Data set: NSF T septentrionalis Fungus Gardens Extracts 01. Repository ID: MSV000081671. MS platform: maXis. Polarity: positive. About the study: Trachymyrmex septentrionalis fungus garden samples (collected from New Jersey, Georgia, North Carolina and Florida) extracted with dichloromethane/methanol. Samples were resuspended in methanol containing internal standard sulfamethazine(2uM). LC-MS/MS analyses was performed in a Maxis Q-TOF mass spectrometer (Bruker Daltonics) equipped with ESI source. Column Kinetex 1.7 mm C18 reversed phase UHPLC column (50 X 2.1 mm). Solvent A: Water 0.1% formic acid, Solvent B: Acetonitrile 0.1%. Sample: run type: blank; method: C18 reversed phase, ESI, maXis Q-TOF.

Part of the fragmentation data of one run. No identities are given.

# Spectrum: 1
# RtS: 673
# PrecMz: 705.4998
#Peak m/z,Abund
285.0099,89
327.0773,193
328.0855,61
356.0751,102
357.0655,85
374.0841,68
378.2072,64
429.0730,65
453.2181,499
454.2254,111
579.3593,757
580.3668,513
581.3710,101
705.4993,1000

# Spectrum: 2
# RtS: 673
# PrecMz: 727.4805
#Peak m/z,Abund
222.1263,24
419.3746,24
448.2438,30
449.2290,24
453.2181,25
454.2169,42
473.2786,26
537.4869,25
580.3613,24
581.3649,29
706.5012,76
707.5035,90
708.5180,38
727.4818,1000

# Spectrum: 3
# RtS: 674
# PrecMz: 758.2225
#Peak m/z,Abund
225.0441,197
239.0948,452
281.0534,360
299.0615,1000
300.0615,303
341.0172,209
344.9763,143
355.0707,332
359.0281,681
360.0278,219
415.0382,380
416.0388,149
429.0895,340
503.1095,146

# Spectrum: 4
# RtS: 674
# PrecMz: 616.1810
#Peak m/z,Abund
239.0965,335
240.0933,283
268.9984,264
285.0115,311
287.0062,382
300.0652,290
301.0571,338
332.2924,324
355.0693,381
356.0749,406
357.0681,1000
358.0685,506
403.9970,301
614.5518,298

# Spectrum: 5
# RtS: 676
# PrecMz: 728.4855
#Peak m/z,Abund
196.0929,30
217.1532,34
281.0508,31
406.1205,32
419.2290,29
448.2363,66
453.4846,40
582.3745,30
685.4371,25
707.5072,28
708.5023,46
725.4525,40
725.4937,28
728.4852,1000

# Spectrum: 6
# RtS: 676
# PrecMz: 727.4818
#Peak m/z,Abund
235.2076,21
237.0768,50
267.2143,25
327.0804,18
332.3301,25
454.2424,20
455.2339,37
456.2250,21
538.4767,24
580.3682,70
581.3680,31
706.5046,58
707.5078,44
727.4823,1000

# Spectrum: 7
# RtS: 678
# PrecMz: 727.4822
#Peak m/z,Abund
179.0788,13
237.0796,124
299.2649,11
327.0835,12
447.2266,13
448.2292,13
580.3596,29
581.3664,21
582.3715,17
685.4897,11
706.5092,60
707.5085,42
708.5231,22
727.4825,1000

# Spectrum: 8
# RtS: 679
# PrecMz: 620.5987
#Peak m/z,Abund
209.1874,136
258.2446,81
362.3543,70
364.3575,1000
365.3582,459
492.9752,84
546.8184,35
555.0755,46
557.4821,86
579.4731,97
617.6001,46
618.5432,94

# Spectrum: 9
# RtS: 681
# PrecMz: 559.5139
#Peak m/z,Abund
203.1820,82
261.2549,154
287.0064,79
287.2697,52
299.0661,49
341.1805,61
355.3347,66
356.0681,92
358.0730,66
393.3273,52
483.4843,45
515.3289,107
557.4683,215
559.5128,1000

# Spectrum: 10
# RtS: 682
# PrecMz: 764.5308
#Peak m/z,Abund
302.0643,51
305.0875,61
453.2135,135
454.2278,70
500.3938,66
565.3521,57
579.3631,473
580.3688,276
581.3625,176
705.5008,1000
706.5061,516
706.5730,73
708.5154,52
748.6129,50

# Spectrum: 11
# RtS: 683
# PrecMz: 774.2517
#Peak m/z,Abund
223.0667,127
225.0444,292
285.0094,237
299.0641,479
341.0223,127
343.0257,115
355.0717,1000
356.0745,373
357.0699,171
359.0299,552
361.0263,138
371.0997,315
373.0749,171
429.0917,200

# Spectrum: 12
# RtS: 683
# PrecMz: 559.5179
#Peak m/z,Abund
178.0732,35
203.0833,51
210.0330,57
217.1079,59
345.3421,77
355.0718,51
359.0674,41
515.3181,51
527.5247,46
559.5202,1000

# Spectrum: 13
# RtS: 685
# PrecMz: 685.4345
#Peak m/z,Abund
445.2471,109
464.3789,108
495.2599,148
496.2896,128
516.4618,104
520.3914,118
553.3370,153
567.5037,116
602.4484,80
668.5298,81
682.6803,88
683.4737,81
683.6228,116
685.4259,1000

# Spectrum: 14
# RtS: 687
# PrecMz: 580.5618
#Peak m/z,Abund
282.2775,94
296.2948,111
297.3161,124
310.3129,1000
311.3159,220
323.2939,213
395.3746,109
414.4192,125
498.4299,103
550.1946,130
575.9668,122
578.5239,104
578.5789,86
580.5547,81

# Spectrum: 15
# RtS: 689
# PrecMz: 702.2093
#Peak m/z,Abund
207.0328,60
251.0469,62
286.0128,55
287.0179,68
311.2960,127
327.0749,468
355.0840,58
357.0788,106
427.3005,65
453.2230,680
454.2219,78
579.3583,1000
580.3713,120
700.1489,71

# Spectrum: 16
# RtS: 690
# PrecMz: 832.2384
#Peak m/z,Abund
221.0880,271
225.0462,170
239.0975,584
281.0545,424
299.0627,581
300.0640,192
341.0190,184
355.0662,1000
356.0671,351
357.0649,175
359.0268,238
415.0364,332
418.9982,176
489.0505,236

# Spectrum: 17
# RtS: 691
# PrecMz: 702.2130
#Peak m/z,Abund
281.0541,65
297.2863,57
299.0592,150
303.0217,54
308.2954,58
312.3046,61
327.0919,119
355.0725,119
359.0343,57
398.1692,57
453.2180,676
454.2225,70
579.3618,1000
580.3539,112

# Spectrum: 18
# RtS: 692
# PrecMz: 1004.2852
#Peak m/z,Abund
299.0613,418
300.0661,235
301.0600,323
355.0698,977
356.0721,674
357.0681,1000
358.0681,474
359.0285,589
360.0284,360
361.0234,272
371.1019,499
372.1062,230
429.0878,524
431.0848,529

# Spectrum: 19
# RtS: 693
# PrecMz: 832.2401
#Peak m/z,Abund
239.0975,282
281.0515,174
285.0104,182
299.0625,699
300.0578,148
341.0164,136
355.0709,1000
356.0681,381
357.0739,196
359.0253,145
360.0307,121
361.0266,157
373.0798,144
415.0370,248

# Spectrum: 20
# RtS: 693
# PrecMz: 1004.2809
#Peak m/z,Abund
299.0623,353
355.0703,1000
356.0721,538
357.0678,542
358.0670,248
359.0287,363
360.0304,273
361.0251,249
371.1007,466
372.1033,331
373.0943,255
429.0882,290
430.0883,368
431.0862,372

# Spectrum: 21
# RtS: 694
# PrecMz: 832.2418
#Peak m/z,Abund
221.0801,159
225.0467,107
239.0933,173
281.0484,154
299.0617,244
300.0626,226
355.0703,1000
356.0725,363
357.0629,178
359.0375,167
415.0338,233
418.9948,164
429.0914,183
705.4999,98

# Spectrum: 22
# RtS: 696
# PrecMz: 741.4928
#Peak m/z,Abund
186.1347,129
261.2189,110
280.2637,82
301.1888,104
311.2056,181
325.0782,119
448.2395,87
463.9306,59
572.4078,68
613.3743,70
625.4582,79
660.4449,149
739.4916,149
741.4959,1000

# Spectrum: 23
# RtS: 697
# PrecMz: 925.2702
#Peak m/z,Abund
285.0023,77
299.0594,79
300.0594,78
355.0728,458
356.0717,78
359.0181,76
360.0323,96
372.0582,77
373.0839,96
431.0928,80
725.1686,90
922.0112,1000
923.0007,171
923.0330,178

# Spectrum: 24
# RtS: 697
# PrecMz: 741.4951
#Peak m/z,Abund
293.1895,122
310.3094,99
327.2706,118
338.3339,110
351.2549,121
429.1533,124
594.3979,91
595.3706,102
675.4516,71
683.6591,74
727.4685,88
738.5875,122
739.5065,55
741.4924,1000

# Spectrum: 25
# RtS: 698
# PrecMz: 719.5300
#Peak m/z,Abund
321.1855,146
327.0826,156
354.2433,77
377.1825,71
453.2166,454
552.3349,96
557.4777,68
577.3627,87
579.3563,513
580.3645,208
593.3611,77
705.5003,1000
706.5086,317
719.5278,126

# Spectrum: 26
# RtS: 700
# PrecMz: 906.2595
#Peak m/z,Abund
225.0422,266
239.0955,347
281.0527,219
295.1035,295
299.0628,535
341.0114,204
355.0691,1000
357.0764,170
359.0252,366
360.0248,174
373.0752,227
415.0328,200
429.0863,961
430.0868,250

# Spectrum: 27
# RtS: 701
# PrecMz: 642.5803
#Peak m/z,Abund
212.2042,128
226.2127,64
311.3035,60
358.3119,101
360.1997,97
364.3555,1000
386.3368,592
387.3382,112
401.3461,75
571.4734,71
622.4982,77
623.5675,71
640.5551,82
642.5822,743

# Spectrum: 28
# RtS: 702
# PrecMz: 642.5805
#Peak m/z,Abund
238.0762,82
304.1393,53
328.9984,52
329.2194,90
336.3222,73
362.3323,53
364.3618,538
386.3402,580
387.3412,253
388.3412,68
514.5422,92
561.5167,57
640.5815,71
642.5827,1000

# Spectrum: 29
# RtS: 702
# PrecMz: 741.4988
#Peak m/z,Abund
186.1322,66
285.2171,45
289.2364,64
334.2321,94
560.3994,50
594.3812,86
604.4424,77
638.2690,55
720.5074,112
721.5319,62
737.5886,53
738.5988,44
739.4866,101
741.5034,1000

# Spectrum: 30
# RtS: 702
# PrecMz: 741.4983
#Peak m/z,Abund
245.1068,61
294.2779,66
323.2972,59
439.4955,82
446.3721,51
468.2275,53
469.2494,52
485.4318,61
616.9197,63
651.5240,54
659.2874,58
720.5214,88
739.4908,106
741.4987,1000

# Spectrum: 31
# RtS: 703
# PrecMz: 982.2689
#Peak m/z,Abund
221.0847,183
225.0459,272
239.0900,328
281.0497,205
297.0905,243
299.0628,448
355.0689,1000
360.0225,202
371.1045,179
418.9910,172
429.0862,241
429.1131,172
430.0849,188
677.4789,217

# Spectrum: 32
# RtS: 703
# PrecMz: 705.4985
#Peak m/z,Abund
225.0438,100
299.0627,296
327.0807,291
328.0932,104
355.0668,163
356.0711,127
357.0644,162
364.3626,112
389.3080,86
453.2198,987
454.2189,171
579.3613,1000
580.3616,336
705.4946,667

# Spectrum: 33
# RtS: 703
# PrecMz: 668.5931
#Peak m/z,Abund
345.2383,141
364.3605,254
373.2865,121
386.3380,457
387.3437,219
485.3710,160
502.4321,148
581.4374,133
591.3751,170
598.5200,189
611.0280,150
665.6030,297
666.4443,135
668.5889,1000

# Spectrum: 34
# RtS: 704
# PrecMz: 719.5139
#Peak m/z,Abund
195.0047,69
226.1024,69
251.0398,68
335.2803,76
417.2394,60
453.2209,542
501.3839,64
579.3584,799
580.3713,135
593.3633,90
705.4984,1000
705.5817,58
706.5049,427
716.6125,101

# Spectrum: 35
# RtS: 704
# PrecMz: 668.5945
#Peak m/z,Abund
210.1699,203
233.1458,142
273.2500,156
310.3245,201
364.3667,406
384.3859,130
386.3413,459
387.3463,156
408.3701,189
411.2837,144
485.3701,172
514.3849,134
665.5473,164
668.5866,1000

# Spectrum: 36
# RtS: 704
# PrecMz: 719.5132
#Peak m/z,Abund
243.1358,63
327.0863,122
328.0842,90
357.0593,65
376.3413,84
453.2145,309
467.2308,167
579.3635,604
580.3569,324
593.3647,201
594.3708,84
705.4999,1000
706.5005,185
719.5095,200

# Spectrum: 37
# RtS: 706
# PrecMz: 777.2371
#Peak m/z,Abund
225.0412,151
233.1712,131
294.9112,177
355.0705,1000
356.0728,237
359.0290,213
371.1009,279
453.2318,126
579.3426,137
593.3693,190
595.4688,129
719.5187,473
720.0400,133
720.5120,177

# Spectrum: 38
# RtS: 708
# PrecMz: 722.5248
#Peak m/z,Abund
251.0534,115
327.0768,233
328.0797,98
340.3257,85
453.2180,207
455.2245,152
579.3610,945
580.3584,380
594.3733,267
705.5010,1000
706.5026,598
719.5195,281
719.8290,108
720.5142,259

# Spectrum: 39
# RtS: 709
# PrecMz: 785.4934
#Peak m/z,Abund
174.1358,112
234.1145,158
263.2022,148
293.2360,140
520.5433,148
590.6206,136
592.3801,124
650.4525,162
723.5125,116
739.4329,114
755.5898,120
783.2033,172
783.5475,190
785.4938,1000

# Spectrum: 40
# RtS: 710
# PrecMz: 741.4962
#Peak m/z,Abund
169.0770,35
229.1934,21
236.1655,39
311.1968,18
360.0244,29
369.1133,28
453.2179,22
454.2168,20
455.2303,20
458.2073,19
594.3766,28
595.4012,19
720.5142,76
741.4968,1000

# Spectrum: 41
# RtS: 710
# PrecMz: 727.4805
#Peak m/z,Abund
207.1138,30
355.0630,22
361.0269,21
462.4279,17
538.4847,23
547.4967,24
550.0218,15
580.3655,20
661.6522,19
704.4630,21
706.5042,30
707.5204,24
725.4827,34
727.4809,1000

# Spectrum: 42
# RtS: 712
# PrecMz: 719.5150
#Peak m/z,Abund
327.0773,256
327.1684,199
328.0790,182
364.3796,189
453.2169,676
454.2114,390
579.3634,582
580.3685,580
593.3707,970
594.3824,576
705.5002,812
706.5046,186
717.6436,186
719.5200,1000

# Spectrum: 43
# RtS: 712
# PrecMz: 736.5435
#Peak m/z,Abund
226.0961,91
364.3485,102
454.2244,103
579.3588,585
580.3472,135
585.4896,104
593.3770,442
594.3863,104
639.4862,108
719.5111,1000
719.6309,93
719.7891,132
720.5137,696
734.4995,132

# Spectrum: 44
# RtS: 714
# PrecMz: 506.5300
#Peak m/z,Abund
281.0697,128
352.8218,51
381.8031,82
424.4535,1000
425.4675,145
428.1514,52
452.4350,70
503.3588,59
504.2766,154
504.4509,151
504.5122,63
506.5334,409

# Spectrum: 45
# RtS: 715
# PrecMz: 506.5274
#Peak m/z,Abund
214.2171,43
263.0816,96
324.3235,75
415.3245,35
424.4536,1000
424.9238,98
425.4710,129
426.2054,34
426.7990,57
427.3065,37
428.1487,40
503.4504,90
504.4545,175
506.5340,449

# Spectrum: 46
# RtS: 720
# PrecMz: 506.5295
#Peak m/z,Abund
185.0087,107
254.0982,123
280.2010,113
390.2073,101
424.4453,1000
425.4513,557
426.4605,151
446.2598,156
457.2952,104
503.3591,101
504.2878,95
504.4695,136
504.9312,89
506.5323,635

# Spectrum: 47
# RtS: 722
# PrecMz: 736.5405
#Peak m/z,Abund
269.1316,27
327.0741,86
453.2112,73
454.2237,67
467.2312,66
579.3577,224
580.3560,111
593.3776,177
594.3774,80
595.3828,43
667.4694,29
719.5147,1000
720.5164,386
721.5266,83

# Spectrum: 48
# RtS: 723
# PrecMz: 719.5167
#Peak m/z,Abund
237.0760,121
238.0802,75
239.0773,128
327.0780,216
453.2192,845
454.2167,158
467.2352,90
487.3161,75
579.3605,569
580.3559,254
593.3759,895
594.3752,251
603.5294,87
719.5179,1000

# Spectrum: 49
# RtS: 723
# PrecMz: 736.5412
#Peak m/z,Abund
327.0841,46
453.2182,157
454.2198,56
468.2363,94
564.5106,43
579.3589,264
580.3640,90
581.3596,49
593.3752,425
594.3802,151
719.5192,1000
720.5184,569
721.5189,174
734.5575,41

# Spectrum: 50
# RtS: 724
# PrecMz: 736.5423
#Peak m/z,Abund
195.0048,38
327.0768,89
453.2201,69
454.2222,40
579.3575,324
580.3615,71
593.3714,310
594.3783,90
618.5637,30
719.5154,1000
720.5169,534
721.5294,109
722.5214,28
733.4906,44

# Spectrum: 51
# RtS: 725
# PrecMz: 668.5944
#Peak m/z,Abund
364.3632,179
365.3640,57
384.3253,81
386.3391,271
387.3459,111
485.3750,70
502.4070,44
552.5106,46
571.4681,48
665.5644,45
666.4763,44
666.5704,152
666.7965,57
668.5940,1000

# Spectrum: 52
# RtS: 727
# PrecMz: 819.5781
#Peak m/z,Abund
186.1334,209
198.9731,662
216.9881,219
352.1330,228
501.2551,363
537.4940,203
552.5124,232
575.1150,242
575.2994,259
753.4745,1000
754.4709,255
816.5775,321
817.4495,225
817.5761,209

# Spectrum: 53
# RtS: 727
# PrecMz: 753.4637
#Peak m/z,Abund
198.9728,370
199.9830,35
216.9815,58
431.8637,40
473.2754,31
483.2083,39
497.2253,90
511.2409,43
563.4951,61
571.4780,32
628.3907,35
751.4745,41
751.5607,49
753.4656,1000

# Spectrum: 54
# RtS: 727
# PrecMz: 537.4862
#Peak m/z,Abund
184.8856,295
242.8497,261
261.1088,234
266.8657,271
282.2789,251
308.2112,204
317.0428,261
348.1257,322
466.4352,264
495.8858,254
504.3249,210
534.5027,1000
535.3578,247
535.4993,590

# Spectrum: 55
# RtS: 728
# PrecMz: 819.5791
#Peak m/z,Abund
176.9931,100
198.9735,938
226.9555,114
313.2063,96
361.1934,88
501.2679,95
502.2659,98
523.2382,78
731.9077,98
753.4649,1000
754.4734,438
754.8959,88
755.4635,138
817.5069,95

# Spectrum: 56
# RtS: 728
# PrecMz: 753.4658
#Peak m/z,Abund
198.9723,280
216.9912,47
226.9518,31
368.7948,28
416.8843,25
475.2374,27
511.2412,35
614.5293,24
679.4378,23
711.4811,25
728.7450,24
736.4437,23
750.5104,36
753.4650,1000

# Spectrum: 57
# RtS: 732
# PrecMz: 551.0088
#Peak m/z,Abund
229.9810,411
238.9358,464
322.8539,456
332.1161,418
378.4652,441
417.8635,399
423.4500,388
424.4575,1000
441.5054,460
449.6765,536
462.9813,411
533.0370,392
537.9909,666
545.9505,449

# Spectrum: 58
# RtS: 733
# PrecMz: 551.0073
#Peak m/z,Abund
283.2773,446
294.2112,606
322.9119,617
384.4635,503
385.4588,691
386.4610,451
408.9186,560
415.9845,646
432.9577,617
441.4709,1000
479.4644,531
484.8950,497
490.1762,566
548.1892,686

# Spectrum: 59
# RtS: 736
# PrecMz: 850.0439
#Peak m/z,Abund
271.2391,83
291.9579,76
299.2586,130
328.8333,90
494.8290,80
528.9622,79
540.1762,83
605.5750,86
630.8409,86
645.6556,93
691.5568,75
808.0002,1000
808.0825,101
809.0038,142

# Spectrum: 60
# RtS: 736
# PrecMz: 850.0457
#Peak m/z,Abund
293.9620,118
354.9582,136
433.9230,112
509.7905,142
523.4786,183
556.7526,120
597.6768,123
731.9072,220
742.7811,108
746.8437,106
767.3884,111
807.9905,1000
808.9933,206
823.5577,140

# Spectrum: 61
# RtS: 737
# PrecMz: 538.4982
#Peak m/z,Abund
238.8701,656
284.1909,908
296.9585,916
301.8287,733
362.2530,687
368.6960,779
416.1788,870
435.6701,664
457.7382,817
466.8426,718
479.7694,1000
480.4909,687
494.7977,908
522.7752,779

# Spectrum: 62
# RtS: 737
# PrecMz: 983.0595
#Peak m/z,Abund
250.9373,203
277.8794,207
290.9208,213
500.8257,173
749.1942,171
777.2081,189
818.0452,167
868.4943,177
874.3251,195
922.0057,1000
923.0071,356
943.9707,258
944.0062,227
944.0519,187

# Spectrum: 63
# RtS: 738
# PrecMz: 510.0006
#Peak m/z,Abund
335.2104,541
342.8303,618
353.1879,565
361.7174,577
362.8420,583
368.4373,747
376.7785,577
386.4772,935
393.3083,724
395.4848,1000
409.7232,629
411.2632,547
412.7852,529
424.4738,977

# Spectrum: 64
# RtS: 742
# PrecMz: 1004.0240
#Peak m/z,Abund
222.0361,92
456.2412,91
618.8099,94
732.1793,92
755.5160,105
788.0766,111
792.1002,84
922.0076,88
943.9969,1000
944.1056,123
944.9943,238
945.9844,102
984.9620,143
1001.9482,162

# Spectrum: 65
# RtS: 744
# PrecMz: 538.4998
#Peak m/z,Abund
207.9701,673
309.3601,769
345.3262,891
357.0211,742
374.4213,755
386.4720,1000
386.9382,653
423.2657,633
444.9467,640
461.7124,605
480.4862,626
493.1112,721
507.4904,830
520.9045,578

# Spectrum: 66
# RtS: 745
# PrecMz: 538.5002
#Peak m/z,Abund
259.0013,527
299.3333,550
312.9686,598
348.8682,799
349.3704,775
375.9918,698
385.7494,556
416.3624,544
428.1126,609
442.4829,1000
451.4902,627
471.4865,539
488.2912,627
530.1812,668

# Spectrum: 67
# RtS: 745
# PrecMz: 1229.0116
#Peak m/z,Abund
307.0954,134
327.9098,153
555.8372,159
633.3479,148
717.7264,154
718.5173,156
859.3445,134
865.5845,121
922.0210,320
931.0500,121
945.0061,123
1005.9586,136
1066.5955,121
1229.0032,1000

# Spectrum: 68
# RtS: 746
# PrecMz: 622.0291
#Peak m/z,Abund
338.2141,103
358.0967,95
393.9697,101
415.9691,96
435.8885,128
475.6877,113
478.9925,94
495.1913,102
503.8671,88
539.9969,116
541.0007,116
557.0606,130
594.8309,84
622.0233,1000

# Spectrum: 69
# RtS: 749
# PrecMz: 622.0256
#Peak m/z,Abund
293.9228,91
353.9493,76
373.9650,78
392.3150,150
415.9917,99
453.4076,97
466.7660,104
478.9820,76
483.2185,100
521.8544,83
540.0111,90
543.6404,113
558.0602,96
622.0252,1000

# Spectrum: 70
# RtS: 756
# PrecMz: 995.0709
#Peak m/z,Abund
374.0032,136
428.8979,95
429.7171,91
434.8687,76
504.9840,72
518.7640,75
591.8018,93
647.9760,100
693.6906,78
704.9959,75
737.8280,137
922.0040,1000
923.0044,201
923.0594,85

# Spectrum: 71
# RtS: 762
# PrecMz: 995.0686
#Peak m/z,Abund
225.9386,132
440.3290,96
451.9194,95
638.8735,167
705.9747,79
714.7375,93
715.8534,114
735.8223,68
749.7447,81
787.3430,134
806.5941,104
922.0085,1000
922.2034,73
923.0078,227

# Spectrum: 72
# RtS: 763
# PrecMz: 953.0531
#Peak m/z,Abund
211.9705,122
239.1208,74
509.3966,118
510.7500,77
634.0132,90
657.9849,80
659.9277,105
663.7379,69
695.2216,117
699.0291,70
809.7611,89
854.0024,74
922.0120,1000
923.0494,164

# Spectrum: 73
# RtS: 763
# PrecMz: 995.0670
#Peak m/z,Abund
305.2530,128
465.6785,101
620.8796,72
629.7635,84
661.7310,97
664.8983,92
721.7756,104
762.7734,72
781.1107,70
782.7307,130
922.0154,1000
922.1443,75
923.0142,405
923.9859,101

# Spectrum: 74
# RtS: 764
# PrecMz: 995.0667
#Peak m/z,Abund
413.8793,139
436.0925,129
534.7647,134
592.7441,110
619.2145,107
665.1644,107
678.2244,194
682.8759,109
802.7075,127
922.0113,1000
922.1226,129
922.3483,147
923.0142,427
926.9387,105

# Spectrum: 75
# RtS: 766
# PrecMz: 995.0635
#Peak m/z,Abund
328.9917,73
423.9314,147
424.4623,97
461.4437,101
486.7347,109
498.4923,118
529.8681,80
659.4497,115
685.7123,87
715.8377,59
718.7258,106
758.7842,58
922.0125,1000
923.0067,196

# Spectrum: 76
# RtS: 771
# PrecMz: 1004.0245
#Peak m/z,Abund
232.0237,141
419.0005,105
474.8416,94
489.3744,113
510.5010,90
602.1898,127
660.8286,100
677.9969,113
749.9398,101
857.6893,116
916.8903,89
922.0122,127
943.9992,1000
944.1127,87

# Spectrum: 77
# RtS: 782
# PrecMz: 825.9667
#Peak m/z,Abund
335.1018,265
422.9048,151
432.7999,164
495.8569,202
522.7842,151
527.3250,177
549.2919,156
577.7853,143
589.1806,120
673.1247,137
690.7726,116
713.0007,128
822.0194,237
825.9644,1000

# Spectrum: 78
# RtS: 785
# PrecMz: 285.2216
#Peak m/z,Abund
183.1228,656
213.9800,1000
223.0835,458
226.2069,565
227.1364,321
235.2130,473
248.9071,634
254.1010,664
257.9233,367
267.0116,382
269.1526,244
283.2860,367

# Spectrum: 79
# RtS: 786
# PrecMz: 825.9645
#Peak m/z,Abund
175.9958,235
210.1175,146
235.0931,194
355.8768,144
510.9551,136
532.8230,140
619.2166,175
624.7365,149
694.3864,185
695.9489,153
700.9995,187
767.9519,172
822.0157,142
825.9584,1000

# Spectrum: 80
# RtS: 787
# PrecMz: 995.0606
#Peak m/z,Abund
190.9714,133
313.2151,119
362.0938,123
577.9413,118
631.3910,116
657.9233,162
693.5537,133
768.9333,112
828.7717,139
853.4230,146
922.0135,1000
923.0161,387
925.0053,139
925.0511,143

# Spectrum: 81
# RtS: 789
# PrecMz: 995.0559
#Peak m/z,Abund
257.1120,69
407.3956,87
430.3627,117
704.5861,95
709.8928,55
732.7660,94
738.0524,86
749.7238,74
749.9500,48
754.2859,65
765.0204,67
920.7737,64
922.0069,1000
923.0107,249

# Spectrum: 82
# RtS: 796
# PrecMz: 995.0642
#Peak m/z,Abund
434.9422,90
456.8774,107
463.1051,68
507.1501,166
511.5807,83
585.0253,77
621.7536,76
679.2298,96
844.6389,85
880.6477,80
884.7119,73
922.0121,1000
922.3743,74
922.9951,133

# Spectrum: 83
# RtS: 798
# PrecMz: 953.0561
#Peak m/z,Abund
422.8589,145
430.8203,171
498.9810,92
565.8839,96
602.8909,151
609.4161,137
641.3787,92
656.8125,86
690.7715,84
715.6752,100
922.0088,1000
923.0278,232
923.1252,131
940.9967,93

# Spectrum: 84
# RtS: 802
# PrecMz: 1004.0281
#Peak m/z,Abund
474.8528,160
560.7943,94
619.7682,107
676.9232,75
696.7387,105
728.1588,92
766.0739,85
770.7615,83
777.5540,95
827.4793,95
922.0098,167
943.9880,1000
944.8966,95
944.9968,306

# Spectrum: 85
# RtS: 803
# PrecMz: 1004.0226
#Peak m/z,Abund
365.8408,92
422.8568,85
503.0274,100
608.9245,80
634.0640,79
761.2031,130
791.6060,85
816.8226,61
879.9872,83
921.9991,113
942.9717,65
943.9891,1000
944.1148,74
945.0201,60

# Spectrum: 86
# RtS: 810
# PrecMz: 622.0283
#Peak m/z,Abund
314.1018,86
352.1991,79
356.8703,81
373.9682,111
464.1918,79
477.9688,71
477.9979,91
478.9660,76
486.4975,68
494.0059,63
496.0105,74
540.0031,262
540.1420,83
622.0279,1000

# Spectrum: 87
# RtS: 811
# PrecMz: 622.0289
#Peak m/z,Abund
292.9132,136
322.9030,94
363.9305,99
366.9718,124
385.9324,97
400.8528,138
420.9691,95
439.9511,111
448.0997,129
477.0116,138
478.0133,94
488.8318,95
527.8062,90
622.0265,1000

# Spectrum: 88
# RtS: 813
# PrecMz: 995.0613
#Peak m/z,Abund
199.1367,100
277.2165,114
570.7318,118
598.6942,79
612.8187,94
733.9418,102
737.2220,136
744.7458,88
826.5954,90
922.0114,1000
922.0940,93
923.0111,251
923.0529,165
925.0434,144

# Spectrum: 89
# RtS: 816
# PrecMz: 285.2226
#Peak m/z,Abund
200.2002,1000
220.9150,760
225.1633,906
232.8921,781
243.1857,677
246.0381,427
265.2183,781
281.2057,719

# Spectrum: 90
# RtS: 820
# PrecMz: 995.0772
#Peak m/z,Abund
195.1006,120
360.0161,155
470.3911,97
470.9670,92
682.7137,66
685.9100,78
756.7693,58
802.3468,90
842.5792,76
874.7546,105
922.0165,1000
923.0114,220
924.0017,84
925.0176,80

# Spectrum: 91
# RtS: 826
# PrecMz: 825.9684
#Peak m/z,Abund
372.9013,102
388.9122,89
396.7413,113
480.8402,152
581.1302,96
626.9684,99
667.8359,120
678.8178,118
693.9591,120
716.8450,140
716.9173,93
721.5859,98
768.4458,141
825.9681,1000

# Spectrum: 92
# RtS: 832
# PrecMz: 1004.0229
#Peak m/z,Abund
235.0535,66
547.9260,77
638.8948,112
639.8551,90
707.7205,74
723.7187,65
742.6603,107
743.7417,81
813.2595,87
858.5767,112
921.9979,100
943.9938,1000
945.0023,287
945.9905,61

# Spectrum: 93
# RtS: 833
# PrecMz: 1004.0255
#Peak m/z,Abund
326.2180,152
493.8909,113
703.3242,184
721.6708,83
815.8902,89
818.6680,107
922.0055,193
943.9977,1000
944.9859,304
945.0538,108
945.2719,91
945.8339,117
945.9897,117
946.0840,129
